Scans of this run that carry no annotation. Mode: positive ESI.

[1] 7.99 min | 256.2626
256.2621:100
102.0923:15
116.1033:14
88.0767:13
93.0678:11
105.0698:9
101.0620:8
100.0773:8
115.9680:8
131.0511:8
178.1618:8
104.1060:8
79.0557:7
89.0638:7
157.0949:7
131.0920:6
103.0924:6
107.0861:6
114.1132:6
181.0735:6
121.0660:6
124.1118:6

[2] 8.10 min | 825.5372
497.2768:100
498.2802:36
351.2484:28
441.2139:7
352.2520:6
499.2841:6
353.2553:4
305.2493:3

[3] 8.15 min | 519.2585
519.2596:100
363.1689:9
251.0472:6
307.1074:5
308.1128:4
364.1708:3
132.0929:2
419.2303:2
364.2559:2
345.3608:2
293.8036:2
308.2597:2
325.1313:2
233.0712:2
239.1092:1
249.1223:1
139.9769:1
509.8524:1
326.7821:1
115.0749:1
97.0658:1
137.0992:1

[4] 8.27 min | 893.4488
893.4501:100
299.2563:69
595.2003:68
278.9395:33
423.1824:31
577.1887:30
515.2331:28
300.2602:25
198.9725:25
596.2061:23
578.1887:19
356.9253:17
516.2360:14
334.9011:14
301.8961:12
302.9087:12
875.4265:12
296.9498:11
573.2103:11
441.2054:11
245.1437:11
475.2372:10

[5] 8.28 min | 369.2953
369.2981:100
327.2282:82
183.1883:25
174.9527:21
189.0865:20
327.2605:20
328.2277:20
81.0726:19
203.1830:18
138.1300:18
196.0639:17
259.1598:16
133.0941:16
289.0194:16
299.2048:15
327.1947:15
229.0348:15
175.1487:14
201.0157:14
128.0623:14
150.1356:13
246.1656:13

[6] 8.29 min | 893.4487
893.4534:100
595.2032:62
299.2566:59
356.9213:44
515.2382:37
423.1875:30
577.1887:29
278.9393:28
578.1969:18
300.2577:18
516.2404:17
374.9317:17
441.1975:16
596.2028:16
198.9712:15
583.1373:13
876.4504:13
123.1195:12
421.2597:12
519.2674:12
357.9214:11
296.9558:11

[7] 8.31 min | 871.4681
573.2183:100
299.2567:85
871.4673:58
274.9687:37
574.2213:23
300.2593:19
256.9582:17
493.2482:12
555.2056:10
401.2044:8
575.2216:6
647.2558:5
195.0040:5
349.0062:5
475.2394:4
176.9926:4
276.9740:4
853.4612:3

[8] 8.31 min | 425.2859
425.2859:100
189.1238:8
105.0655:6
109.1010:6
253.1472:6
120.0620:6
267.1044:6
290.2474:6
272.1996:5
231.0518:5
322.0673:5
267.2604:5
239.0787:5
325.3252:5
231.0215:5
302.7982:5
144.0774:5
121.1053:5
149.1362:5
174.9896:5
328.0665:5
312.3019:5

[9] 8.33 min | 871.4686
573.2181:100
299.2569:83
871.4674:56
274.9693:33
574.2230:22
300.2609:17
256.9579:14
555.2068:13
493.2512:10
195.0023:6
401.2039:6
349.0042:5
475.2443:5
575.2235:5
853.4600:4

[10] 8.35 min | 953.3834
299.2570:100
322.8765:24
917.3632:22
300.2606:20
340.8902:17
621.1156:16
555.2060:13
378.9056:12
637.1166:12
260.9212:11
297.2403:11
591.1114:11
566.1169:10
550.0970:10
324.8880:9
298.2422:9
541.1574:9
919.3602:9
256.9556:9
935.3555:9
568.1221:8
623.1325:8

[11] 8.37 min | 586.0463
558.0158:100
586.0408:46
301.1463:20
493.9999:18
413.9685:16
559.0124:14
173.0937:13
254.9310:13
341.2144:13
393.9783:13
327.2318:13
243.9781:13
455.9841:12
319.1595:12
415.9769:12
475.9901:12
478.9713:12
158.9715:11
364.2487:11
267.1370:11
443.3021:11
172.0988:11

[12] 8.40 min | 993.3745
299.2553:100
993.3655:25
643.1022:19
300.2628:18
677.1116:13
568.1516:12
549.4772:12
957.3516:12
644.1027:11
659.1028:11
661.1006:11
551.4813:10
400.8840:10
423.1876:10
686.1207:10
344.8615:10
210.8935:9
976.3691:9
440.8612:9
299.3270:9
571.0874:9
424.8533:9

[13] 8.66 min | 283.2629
119.0881:100
134.0979:95
242.1680:91
201.1292:83
117.0693:81
199.1486:68
267.1985:64
163.1081:62
211.1392:59
149.0245:55
149.1313:55
143.0865:54
171.1195:53
105.0701:52
121.1053:51
123.1203:51
160.0810:51
109.1072:48
225.1777:48
269.2265:48
120.0793:47
173.1301:47

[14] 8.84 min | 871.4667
573.2195:100
299.2563:74
871.4650:63
274.9695:44
574.2202:30
493.2542:20
300.2601:17
256.9583:17
555.2079:16
195.0036:10
401.2035:8
575.2253:7
349.0051:6
494.2543:5
475.2434:5
853.4522:4
301.2632:4
573.2862:3
556.2128:3
325.2671:3
176.9955:3

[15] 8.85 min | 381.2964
338.3444:100
363.3264:80
157.1073:79
214.2567:68
81.0708:63
95.0882:62
307.2173:62
381.2928:62
123.1173:51
100.0837:51
186.0772:49
97.0971:48
135.1165:47
156.0949:46
293.1533:46
114.0855:45
213.0437:44
213.1859:44
235.0754:43
228.8994:43
364.2675:43
149.1289:42

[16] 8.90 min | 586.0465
558.0106:100
586.0457:55
559.0225:27
475.9871:21
309.9510:18
413.9799:13
125.9899:13
349.9676:12
301.1411:11
411.9862:9
94.9138:9
584.4346:9
192.0047:9
455.9806:8
244.1392:8
267.9468:7
289.9343:7
503.0621:7
583.4013:7
210.0051:7
239.1307:7
310.9351:7

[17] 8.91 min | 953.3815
299.2554:100
322.8761:58
300.2604:40
297.2401:38
621.1279:37
340.8860:36
378.9012:35
549.1080:31
473.2280:23
395.9034:20
338.8751:20
623.1147:19
548.0901:19
565.1019:18
260.9243:17
324.8930:17
323.8849:17
591.1141:17
663.1293:17
243.2367:16
366.9029:16
485.1468:16

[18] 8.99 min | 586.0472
558.0161:100
586.0482:41
559.0157:23
455.9896:22
301.1407:17
456.1241:13
494.0154:12
393.9697:11
305.2354:10
538.0120:10
545.9772:10
122.1070:10
332.9482:10
121.1052:9
394.0107:9
434.9958:9
299.2217:9
371.2582:9
289.9374:9
268.9897:9
289.1814:9
154.1615:9

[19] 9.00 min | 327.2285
327.2305:100
125.0966:16
253.1575:15
325.2039:14
284.2883:14
97.1010:11
119.0556:11
124.0874:11
186.2208:10
134.1109:9
187.1427:9
240.1923:9
190.1309:9
95.0843:9
178.0873:9
212.1190:9
238.1266:9
58.0169:8
188.1135:8
240.8706:8
159.0791:8
308.2492:8

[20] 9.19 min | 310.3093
310.3110:100
249.1243:12
182.8778:9
109.1049:8
154.1192:8
281.0890:8
135.0863:8
214.8780:8
201.0942:8
162.1321:8
200.8575:8
221.0641:8
294.1188:8
158.0753:7
256.2568:7
142.1213:7
93.0694:7
95.0804:7
128.1071:7
279.1129:7
116.1027:7
202.8683:7

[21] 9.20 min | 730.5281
589.5165:100
728.9962:98
728.4959:92
590.5175:57
447.2875:20
108.0868:20
265.2540:20
137.1046:18
215.1637:14
251.2358:14
541.4044:13
115.0734:13
727.4775:13
325.2744:12
294.2786:12
135.1140:12
727.4186:12
109.1039:11
621.4043:11
99.0952:11
95.0823:10
157.1056:10

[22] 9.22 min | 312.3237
312.3233:100
310.3082:21
130.1212:13
102.1015:7
172.1739:6
160.0782:6
255.2303:6
124.0739:6
200.1818:5
94.0751:5
112.0829:5
157.0671:5
271.1668:5
291.8914:5
199.1398:5
232.1796:5
115.0512:5
150.1279:5
200.2296:5
136.0397:5
147.1159:5
182.1365:5

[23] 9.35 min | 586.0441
558.0132:100
586.0429:38
475.9918:19
559.0135:18
393.9673:12
125.9898:8
476.9913:7
352.9334:6
413.9713:6
332.9393:6
455.9816:6
493.9937:5
101.9971:5
558.1414:5
288.9377:5
331.9539:5
558.0930:5
583.2378:5
191.9521:5
287.1800:5
477.0839:5
373.9666:5

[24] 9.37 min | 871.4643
573.2164:100
299.2572:78
871.4664:58
274.9678:21
300.2598:17
574.2202:16
555.2044:15
256.9580:15
493.2498:13
401.2013:7
195.0005:7
726.5018:5
164.0098:5
575.2233:5
573.3163:4
301.2559:4
349.0073:4
556.2191:4
110.1070:3
494.2584:3
700.4739:3
176.9927:3

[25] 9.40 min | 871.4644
573.2167:100
299.2569:72
871.4650:69
274.9677:41
256.9577:25
574.2211:21
300.2597:16
493.2522:14
555.2084:10
401.2061:9
195.0011:8
726.4955:6
575.2172:6
854.4502:6
176.9956:6
556.2163:5
164.0092:5
700.4821:5
853.4606:5
125.1301:4
494.2556:4
349.0039:4

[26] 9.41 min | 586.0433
558.0132:100
586.0421:36
475.9896:28
331.9541:14
269.9375:9
411.9729:9
559.0198:9
558.0886:8
393.9684:7
413.9760:6
583.3280:6
455.9850:6
495.9950:6
245.9362:5
327.9638:5
225.9314:5
538.0078:5
212.1448:5
319.1444:5
168.0055:4
394.9555:4
420.1579:4

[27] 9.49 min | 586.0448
558.0115:100
586.0427:33
455.9822:16
559.0164:12
393.9669:11
475.9887:9
560.0123:6
351.0056:6
457.0070:6
201.1647:5
290.9177:5
129.0718:5
293.1801:5
329.9571:5
127.0765:5
123.9965:4
495.9977:4
187.0788:4
522.3192:4
384.1289:4
413.9764:4
246.9204:4

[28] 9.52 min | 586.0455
558.0125:100
475.9932:26
586.0443:25
559.0105:15
393.9660:12
371.9710:9
478.0179:8
413.9744:7
560.0205:7
287.9486:6
532.2511:6
311.9733:5
125.9935:5
283.1756:5
495.8162:5
126.0769:5
245.1246:5
331.9569:5
212.9186:5
283.9588:5
173.0671:5
493.9988:5

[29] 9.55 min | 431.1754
431.1750:100
416.1575:11
417.1443:8
415.1414:8
120.0879:7
153.0746:7
169.0454:7
133.0999:7
245.1277:7
251.1109:7
125.0923:6
272.1826:6
401.2345:6
415.0237:6
177.1282:6
179.9968:6
231.2024:6
384.2029:6
229.0040:6
290.1588:6
293.1154:6
374.2715:6

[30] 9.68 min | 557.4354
557.4364:100
151.1111:3
298.0809:3
153.1312:3
315.1903:3
325.2241:3
322.8232:3
291.2262:3
105.0754:3
555.4159:3
465.3477:2
443.3051:2
464.2592:2
444.0127:2
304.3109:2
360.1886:2
155.1028:2
169.0997:2
112.0625:2
126.0969:2
131.0849:2
220.1753:2

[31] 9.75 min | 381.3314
381.3325:100
97.0695:18
175.1469:16
95.0891:14
150.1401:14
116.1047:13
125.0941:12
233.1346:12
299.2007:12
114.0921:12
181.9595:12
121.0997:12
179.1550:12
269.9081:12
163.1662:12
245.1494:12
149.1383:11
109.1047:11
122.1044:11
147.1134:11
257.1854:11
119.0858:10

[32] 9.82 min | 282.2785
149.0236:100
107.0852:93
161.0931:79
192.8731:76
197.0987:74
95.0827:67
215.1782:64
150.0279:60
173.1378:60
267.2051:60
81.0697:56
225.1270:55
118.0815:54
98.0709:53
137.1340:52
88.0815:51
105.0693:50
282.2784:48
199.1070:47
208.8829:47
138.0968:46
173.0969:45

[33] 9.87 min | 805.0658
447.2912:100
563.5009:85
175.1309:75
233.1738:69
117.0903:61
505.3337:52
737.4976:49
389.2459:47
331.2061:44
313.1963:41
621.4118:41
564.5043:39
563.3764:39
448.2885:38
186.1225:31
99.0816:31
795.5355:28
680.4605:27
176.1329:27
679.4609:27
157.1265:25
291.2135:25

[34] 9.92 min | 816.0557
816.0564:100
175.1327:12
505.3274:11
814.5439:9
331.2024:9
563.3735:9
389.2517:8
467.2964:8
447.2926:7
157.1219:6
795.5439:6
157.1030:5
115.0756:5
525.3597:5
621.4111:5
117.0915:5
438.2831:5
176.1348:4
235.1597:4
186.1237:4
352.7243:4
737.4869:4

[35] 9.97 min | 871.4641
299.2555:100
573.2146:89
871.4658:73
274.9673:43
574.2153:34
300.2598:26
164.0074:25
726.5013:25
535.4647:22
256.9595:21
493.2519:14
563.5085:12
349.0056:11
647.2723:11
556.2076:11
575.2192:10
576.2108:10
162.0742:9
195.0026:9
727.5056:9
151.1556:9
536.4733:9

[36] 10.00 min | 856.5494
523.4685:100
162.0753:33
524.4702:32
299.2566:13
856.5497:9
525.4706:9
207.2096:9
300.2612:5
505.1653:5
521.4428:4
190.9016:4
81.0349:4
137.1297:4
153.1263:4
163.1181:4
258.1523:4
774.6129:4
151.1512:4
111.1156:3
437.2119:3
522.5169:3
526.4750:3

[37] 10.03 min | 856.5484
523.4683:100
524.4732:35
162.0761:33
299.2574:21
334.0869:10
525.4721:8
856.5552:8
144.0663:7
760.3948:6
111.1136:6
137.1310:6
207.2074:6
123.1172:5
108.0879:4
109.1022:4
125.1324:4
349.2502:4
590.5375:4
427.0270:4
97.0995:3
109.0303:3
526.4772:3

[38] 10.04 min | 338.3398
338.3396:100
149.1336:23
225.1296:21
107.0909:15
91.0537:14
93.0706:14
97.1012:13
135.1164:13
240.2340:13
184.2054:13
85.0669:12
95.0882:12
231.1416:12
296.3276:12
303.3015:12
179.1791:12
89.0805:12
100.0748:12
109.0999:12
221.1942:12
275.2378:11
121.0990:11

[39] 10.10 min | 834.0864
447.2900:100
389.2478:83
505.3317:82
737.4974:81
117.0910:80
175.1315:78
157.1216:76
563.3752:68
621.4184:67
299.2557:50
233.1734:49
679.4557:46
186.1230:45
795.5345:44
99.0827:37
564.3744:36
680.4533:35
445.2730:32
561.3575:30
506.3304:30
291.2137:30
619.4013:29

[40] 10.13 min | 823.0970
117.0911:100
108.0839:72
175.1317:62
808.4117:31
233.1743:31
291.2179:30
115.0739:29
137.1046:27
563.5026:27
99.0790:25
166.1292:24
79.0655:20
733.3752:20
157.1209:20
349.2474:19
87.0455:18
504.1540:18
765.3542:17
245.9252:15
258.9226:14
552.1730:14
367.2740:14

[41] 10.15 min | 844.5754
844.5746:100
117.0898:11
621.4181:11
505.3283:8
186.1238:7
299.2568:7
389.2457:6
563.3706:6
233.1727:6
447.2909:6
737.4978:5
679.4832:4
99.0800:4
157.1246:4
215.1418:4
115.0748:3
622.4163:3
255.1557:3
506.3354:3
448.2961:3
503.3205:3
623.4285:3

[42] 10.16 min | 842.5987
447.2906:100
117.0910:94
679.4594:90
563.3786:88
505.3308:83
389.2440:65
175.1329:63
621.4171:62
186.1221:53
737.5048:50
157.1201:35
795.5411:35
204.1570:33
313.1968:33
429.2875:32
622.4217:32
564.3799:30
353.0681:29
159.1367:28
503.3109:27
177.1150:27
215.1478:26

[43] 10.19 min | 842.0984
117.0911:100
447.2913:92
389.2467:81
175.1287:79
621.4161:76
505.3332:76
679.4578:64
157.1228:47
737.5077:46
563.3740:43
233.1757:35
273.1846:31
215.1424:28
545.3624:28
206.1412:27
622.4090:26
99.0812:25
738.5109:25
448.2827:24
292.2109:23
619.4039:22
719.4706:22

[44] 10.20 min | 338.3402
338.3431:100
135.1163:39
296.3231:30
102.0896:28
111.0766:26
149.1303:25
101.0838:23
114.0927:22
95.0812:22
121.1031:22
88.0740:22
107.0832:21
197.1171:20
193.1548:20
86.0579:20
83.0861:19
198.1930:19
97.0657:18
145.0618:18
167.1462:17
281.1956:17
143.0578:17

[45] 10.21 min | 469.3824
469.3837:100
121.0986:9
264.0945:6
205.9090:5
212.1420:5
215.0208:5
277.1173:5
355.0429:5
379.1740:5
397.2669:5
417.2987:5
77.0379:4
137.0362:4
146.9713:4
211.1415:4
361.1892:4
101.0738:4
243.0595:4
358.9902:4
197.0613:4
334.8112:4
454.2916:4

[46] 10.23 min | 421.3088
421.3075:100
365.2441:29
366.2510:11
309.1847:10
310.1869:3
146.9836:2
149.0268:2
121.1008:2
404.9262:2
221.0475:1
183.1171:1
114.0941:1
251.0481:1
377.2699:1
163.1055:1
235.9751:1
209.0068:1
116.9782:1
229.8987:1
233.0532:1
250.0539:1
376.1534:1

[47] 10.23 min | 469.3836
469.3844:100
466.5302:13
299.2583:12
147.0823:10
380.1928:8
181.1294:8
407.3217:8
98.9845:7
233.1288:7
233.1965:7
417.3923:7
124.0386:6
151.1479:6
226.1319:6
311.1209:6
355.1779:6
132.1020:6
207.1030:6
260.9610:6
232.1129:6
455.3304:6
167.0948:5

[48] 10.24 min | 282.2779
150.0239:100
135.1141:85
201.1249:82
197.1255:80
161.1339:71
149.0250:68
225.0720:63
161.0910:61
192.8727:60
196.0581:58
88.0759:55
240.1508:54
196.1277:53
94.0366:52
266.1628:52
225.1237:51
203.0609:51
157.0997:49
123.1180:49
197.0947:45
265.1382:45
121.1001:43

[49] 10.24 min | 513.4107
513.4078:100
283.2602:15
256.2645:10
319.2655:7
511.3926:7
162.9050:7
343.2325:6
274.2593:6
318.7933:6
445.1277:6
469.3267:6
315.1977:6
245.0158:6
262.8267:6
319.2939:5
130.0629:5
185.0400:5
235.2551:5
339.9629:5
213.0028:5
469.1895:5
511.3163:5

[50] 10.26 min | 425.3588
425.3586:100
422.3206:24
153.0207:22
82.0923:18
133.9774:17
121.0330:16
256.0903:15
113.1003:14
111.1178:14
197.1340:14
409.2738:14
251.0419:13
410.2878:13
139.0822:13
189.0279:13
229.1760:13
378.2729:13
267.1788:13
381.1004:13
121.1030:12
310.1960:12
383.4049:12

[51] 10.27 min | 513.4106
513.4088:100
256.2628:10
283.2698:10
235.1454:9
84.0416:8
210.1895:7
316.1407:7
137.0968:7
255.2417:7
274.7995:7
510.5212:7
464.5082:7
257.2654:7
408.1245:7
89.0824:7
285.8715:6
190.8990:6
349.2280:6
125.0991:6
397.7784:6
291.0638:6
176.0981:6

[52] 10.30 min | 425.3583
425.3583:100
117.9801:14
135.1256:8
259.1206:8
327.1414:8
334.2005:8
283.0988:8
179.0727:8
423.1586:7
173.0045:7
224.0830:7
197.0502:7
273.0952:7
366.2654:7
95.0804:7
98.9766:7
197.1339:7
200.9928:6
315.1413:6
360.8155:6
362.2040:6
174.9946:6

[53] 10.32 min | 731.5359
589.5137:100
590.5162:47
325.2717:11
294.2757:10
591.5242:10
95.0850:10
149.1326:7
120.9652:7
295.2818:7
728.5082:6
339.2869:6
109.0983:6
150.1354:6
265.2514:6
135.1146:5
121.1016:5
122.1047:5
96.0910:4
247.2439:4
729.5965:4
194.9991:4
393.1299:4

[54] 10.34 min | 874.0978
874.0984:100
563.3732:9
117.0908:8
447.2895:8
157.1185:7
206.1399:7
872.5916:7
448.2927:6
795.5464:6
186.1242:6
737.4946:6
621.4188:6
796.5414:5
233.1735:5
726.4996:5
164.0070:5
679.4626:5
273.1889:5
389.2505:5
573.2170:5
215.1420:5
871.4572:5

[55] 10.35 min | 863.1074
117.0902:100
563.3723:91
389.2482:86
621.4177:74
175.1327:71
447.2922:61
233.1754:59
679.4513:58
505.3297:58
206.1385:50
157.1245:47
331.2064:46
115.0757:46
795.5368:44
186.1223:43
622.4186:40
215.1455:39
738.5061:39
680.4530:36
448.2954:34
737.4996:34
313.1963:33

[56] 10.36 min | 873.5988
873.5965:100
679.4521:7
389.2471:7
186.1243:7
737.4899:6
447.2889:6
621.4178:6
505.3349:5
175.1327:5
299.2607:4
563.3751:4
164.0071:4
795.5405:4
117.0906:4
448.2913:3
157.1221:3
233.1775:3
545.3691:3
215.1493:3
273.1894:3
244.1676:3
506.3257:3

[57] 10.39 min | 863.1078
117.0905:100
737.4965:100
679.4561:93
175.1312:89
447.2932:81
621.4171:75
505.3324:71
389.2501:63
233.1727:50
563.3737:49
186.1232:48
506.3319:43
331.2066:43
115.0744:40
680.4635:36
157.1031:35
157.1195:35
738.4938:33
853.5728:33
99.0810:32
313.1987:29
622.4206:28

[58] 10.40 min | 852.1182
175.1328:100
117.0912:94
108.0861:77
299.2576:56
115.0750:34
233.1734:31
137.1062:30
425.3069:28
157.1223:27
563.4955:21
349.2540:19
300.2631:18
99.0799:18
367.2680:17
176.1370:16
291.2152:15
79.0680:15
97.0618:14
231.1593:14
520.1777:14
564.5094:12
251.1787:12

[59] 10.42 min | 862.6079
447.2917:100
175.1320:69
505.3319:61
117.0914:58
389.2502:52
233.1746:47
737.4974:43
621.4113:42
679.4592:39
186.1223:35
563.3732:32
331.2093:31
795.5412:26
506.3369:24
853.5817:22
244.1647:22
157.1028:21
622.4159:19
313.1939:19
564.3773:18
157.1215:18
445.2811:18

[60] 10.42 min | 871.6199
505.3310:100
679.4558:75
117.0899:67
175.1319:64
621.4152:63
563.3720:60
447.2923:59
389.2501:51
215.1435:46
448.2944:46
573.2205:43
737.4986:43
99.0798:42
680.4639:39
157.1024:39
233.1757:37
727.5097:35
795.5422:35
215.1668:33
853.5865:32
299.2587:32
564.3754:31

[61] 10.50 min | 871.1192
505.3322:100
186.1238:94
233.1740:76
795.5446:63
621.4129:60
573.2130:57
389.2472:55
157.1009:52
299.2558:49
679.4605:45
175.1339:44
371.2419:44
117.0893:42
447.2922:42
164.0063:40
737.4926:36
360.2520:34
622.4188:34
157.1219:33
563.3759:33
506.3436:32
796.5548:31

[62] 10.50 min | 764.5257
764.5181:100
737.4957:33
679.4506:21
438.2823:19
525.3425:19
186.1205:19
389.2529:19
175.1324:18
380.7521:16
467.8053:16
554.3822:15
448.2959:14
748.4988:14
380.2432:13
506.3408:13
739.1851:13
525.8486:13
496.3270:13
505.3386:13
302.1999:12
680.4678:12
738.4962:12

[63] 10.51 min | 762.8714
525.3474:100
621.4146:73
467.3030:69
380.2416:68
679.4608:67
447.2858:62
505.3339:59
496.8288:58
496.3278:56
380.7378:54
545.3631:53
235.1546:51
760.8595:51
574.3860:50
157.1183:49
233.1807:49
313.1966:49
554.3689:48
583.3907:47
162.9152:45
409.2689:45
681.4561:43

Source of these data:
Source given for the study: environmental samples
Mass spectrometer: maXis
Preparation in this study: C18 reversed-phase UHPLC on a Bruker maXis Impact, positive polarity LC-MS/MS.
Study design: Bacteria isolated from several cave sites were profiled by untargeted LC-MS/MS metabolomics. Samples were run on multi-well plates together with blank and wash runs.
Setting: cave
Material: bacterial isolate
Dataset: Cave Bacteria Metabolic Profiling
MassIVE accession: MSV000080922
